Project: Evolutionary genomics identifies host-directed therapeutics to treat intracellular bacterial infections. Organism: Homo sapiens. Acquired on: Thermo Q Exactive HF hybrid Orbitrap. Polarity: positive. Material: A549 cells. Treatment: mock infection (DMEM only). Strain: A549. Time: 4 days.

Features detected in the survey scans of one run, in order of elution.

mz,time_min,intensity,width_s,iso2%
678.4709,3.16,2.0e6,3,14
601.4399,3.16,1.2e6,2,-
490.4021,3.16,1.1e6,3,-
369.3516,3.17,6.9e6,3,4
655.5445,3.17,1.0e6,4,11
579.4235,3.17,1.7e6,4,-
466.4105,3.17,1.2e6,2,-
552.3097,3.18,1.7e6,5,-
557.4136,3.18,1.1e6,2,-
535.4004,3.20,1.0e6,2,-
604.4340,3.21,1.6e6,3,8
513.3876,3.21,8.7e5,2,-
340.3938,3.21,2.5e6,2,-
284.2948,3.23,2.5e6,3,-
606.4135,3.25,9.2e5,2,-
300.1445,3.25,8.6e5,106,-
365.3027,3.26,9.0e5,2,-
536.3723,3.28,1.3e6,5,5
604.4343,3.29,1.0e6,3,8
536.4080,3.31,5.7e6,3,5
720.5543,3.34,5.3e6,2,12
576.4182,3.34,1.7e6,2,9
742.5362,3.34,1.5e6,2,9
590.4338,3.34,1.2e6,2,8
489.3133,3.34,1.1e6,2,-
538.4238,3.35,3.9e6,3,5
770.5700,3.35,9.2e5,2,-
748.5494,3.35,5.0e6,2,12
628.1953,3.38,1.1e6,2,39
516.3431,3.39,3.0e6,3,5
356.3524,3.39,2.8e6,3,-
538.3250,3.39,1.5e6,3,-
436.3405,3.40,1.6e6,3,-
472.4115,3.40,1.4e6,3,6
459.4158,3.40,1.2e6,3,-
256.2272,3.40,1.0e6,3,-
501.4629,3.40,1.0e6,3,-
515.4787,3.40,9.7e5,2,-
367.3361,3.41,2.6e6,3,5
401.3414,3.46,1.3e6,2,-
782.5692,3.47,1.1e6,4,-
681.4946,3.48,1.0e6,2,-
659.4813,3.48,1.4e6,3,-
472.4109,3.49,1.0e6,2,-
732.5537,3.50,2.2e6,8,-
637.4680,3.50,2.1e6,2,-
459.4152,3.50,1.5e6,2,-
256.2268,3.50,1.2e6,3,-
501.4624,3.50,1.1e6,3,-
515.4780,3.50,1.0e6,3,-
784.5843,3.50,3.0e6,2,11
615.4550,3.51,2.7e6,3,-
409.4513,3.51,1.8e6,3,-
756.5510,3.51,1.2e6,3,-
778.5236,3.51,8.9e5,5,-
429.2401,3.52,8.2e6,3,7
454.2926,3.52,3.3e6,3,-
441.3549,3.52,2.8e6,3,-
422.3263,3.53,6.0e6,3,-
450.3574,3.53,4.3e6,3,8
279.1589,3.53,3.1e6,2,-
593.4422,3.53,2.9e6,3,-
449.3373,3.53,2.2e6,3,-
798.5888,3.53,2.0e6,2,-
435.3218,3.53,2.0e6,3,-
261.1485,3.53,1.2e6,2,-
301.7905,3.53,1.4e6,3,-
571.4292,3.54,3.0e6,2,-
371.3157,3.55,1.6e6,3,-
549.4162,3.55,2.3e6,3,-
740.5225,3.55,1.1e6,3,-
527.4031,3.58,1.6e6,3,-
505.3899,3.59,1.1e6,3,-
632.4653,3.62,2.0e6,3,9
580.4340,3.63,1.5e6,3,8
510.4521,3.66,1.1e6,4,-
606.4496,3.66,7.1e6,4,8
748.5487,3.66,3.7e6,6,-
748.5853,3.66,2.6e6,4,12
784.5129,3.69,1.2e6,3,-
538.3871,3.69,1.8e6,3,-
647.5123,3.72,8.1e6,2,8
760.5849,3.72,3.0e6,6,-
911.4811,3.72,1.4e6,4,15
632.4649,3.72,7.7e6,3,9
385.2735,3.72,5.4e6,4,4
889.4990,3.72,5.3e6,4,18
564.4025,3.72,3.1e6,4,7
867.5171,3.72,2.4e6,3,20
683.3135,3.72,1.3e6,3,-
968.6373,3.72,1.1e6,3,20
954.6221,3.72,1.0e6,3,15
746.5329,3.72,8.5e5,21,-
785.5879,3.73,9.3e5,3,-
912.5743,3.73,8.7e5,3,21
312.3259,3.74,1.2e6,3,-
722.5332,3.75,2.2e6,3,12
810.5279,3.77,8.4e6,6,16
793.5015,3.77,1.3e6,6,16
734.5692,3.77,3.6e6,4,-
786.6002,3.77,2.8e6,3,13
815.4832,3.77,2.1e6,6,13
702.2135,3.77,1.2e6,3,48
736.5844,3.78,4.7e6,3,11
360.3233,3.79,6.9e6,2,-
536.4439,3.79,2.4e6,3,8
697.6579,3.79,1.4e6,2,-
905.5747,3.79,8.4e5,3,26
758.5684,3.80,1.6e6,3,-
311.2577,3.80,1.6e6,6,-
236.1676,3.80,1.0e6,4,-
321.3150,3.80,8.8e5,2,-
760.5849,3.80,8.8e6,3,-
564.4387,3.80,2.4e6,3,-
695.5096,3.80,1.9e6,3,8
419.3154,3.80,1.7e6,16,-
782.5675,3.81,1.2e6,4,-
810.5975,3.81,9.9e5,9,-
650.4756,3.82,5.1e6,3,10
762.5645,3.82,1.1e6,3,16
784.5832,3.85,2.1e6,4,-
886.5593,3.85,1.5e6,3,16
722.5338,3.85,1.0e6,3,10
736.5132,3.86,1.6e6,6,-
776.5796,3.86,6.5e6,4,14
566.4545,3.87,1.0e7,3,7
860.5438,3.87,2.4e6,3,-
862.5574,3.88,1.4e6,3,-
836.5437,3.89,1.1e7,4,14
841.4990,3.89,2.5e6,3,18
337.2734,3.89,1.4e6,5,-
819.5172,3.89,1.2e6,4,15
748.5489,3.89,4.5e6,8,-
436.4149,3.89,1.8e6,3,6
592.4704,3.89,1.2e6,3,10
806.5543,3.90,2.1e6,4,13
620.4652,3.90,9.7e5,4,-
698.4736,3.91,1.2e6,7,-
384.3835,3.92,3.3e6,4,-
522.3920,3.92,2.6e6,4,-
824.5300,3.96,2.6e6,4,13
661.5280,3.97,1.0e7,3,10
750.5639,3.97,2.9e6,3,12
763.6037,3.97,2.5e6,4,5
700.4913,3.97,1.2e6,18,-
547.4718,3.97,1.1e6,5,-
886.5592,3.98,1.1e7,3,19
802.5951,3.98,3.4e6,6,-
762.5297,3.98,2.4e6,8,20
891.5145,3.98,2.0e6,3,17
387.2894,3.98,1.1e6,4,-
734.5362,3.98,8.5e5,7,28
385.2734,3.99,1.5e6,4,-
869.5319,3.99,9.5e5,3,20
786.6001,4.00,2.5e6,5,-
699.5439,4.00,1.4e6,4,9
784.5483,4.00,1.4e6,3,-
774.6009,4.00,9.2e5,4,-
862.5591,4.01,4.1e6,4,17
804.6089,4.01,1.3e6,4,13
874.5468,4.01,1.0e6,9,-
706.4653,4.01,1.0e6,7,10
934.6405,4.02,9.7e5,3,22
436.4148,4.03,2.5e6,3,5
547.5196,4.03,1.4e6,3,-
494.4681,4.03,1.3e6,3,-
774.2805,4.03,9.4e5,4,-
536.5041,4.03,1.0e6,6,-
523.5196,4.03,1.0e6,3,-
792.5746,4.03,9.6e5,5,-
798.5622,4.04,5.2e6,3,-
788.6156,4.04,3.8e6,4,13
750.5640,4.04,2.8e6,3,-
726.5067,4.04,2.2e6,16,-
722.5106,4.04,1.2e6,3,-
834.6323,4.05,1.0e6,3,-
772.5502,4.06,1.3e6,4,-
724.4889,4.06,3.3e6,8,-
788.5445,4.06,2.6e6,11,-
719.5699,4.06,2.0e6,5,-
664.4911,4.07,1.2e6,3,7
698.4735,4.07,1.1e6,3,-
774.5644,4.08,5.3e6,6,-
687.5436,4.08,3.1e6,5,-
732.4810,4.08,1.6e6,11,-
781.5428,4.08,1.2e6,4,-
691.5390,4.09,1.3e6,4,9
636.4960,4.10,1.4e6,4,-
708.5534,4.11,9.7e5,3,20
812.5435,4.11,9.5e6,3,-
817.4985,4.11,1.7e6,3,-
795.5163,4.11,1.6e6,4,14
313.2734,4.11,1.4e6,3,-
736.5116,4.11,1.0e6,4,-
824.5793,4.11,9.1e5,20,-
752.5221,4.12,7.8e6,6,-
888.5748,4.12,1.8e6,3,18
714.5058,4.12,8.8e5,13,-
711.3445,4.13,1.9e6,5,-
760.5550,4.13,1.8e6,8,-
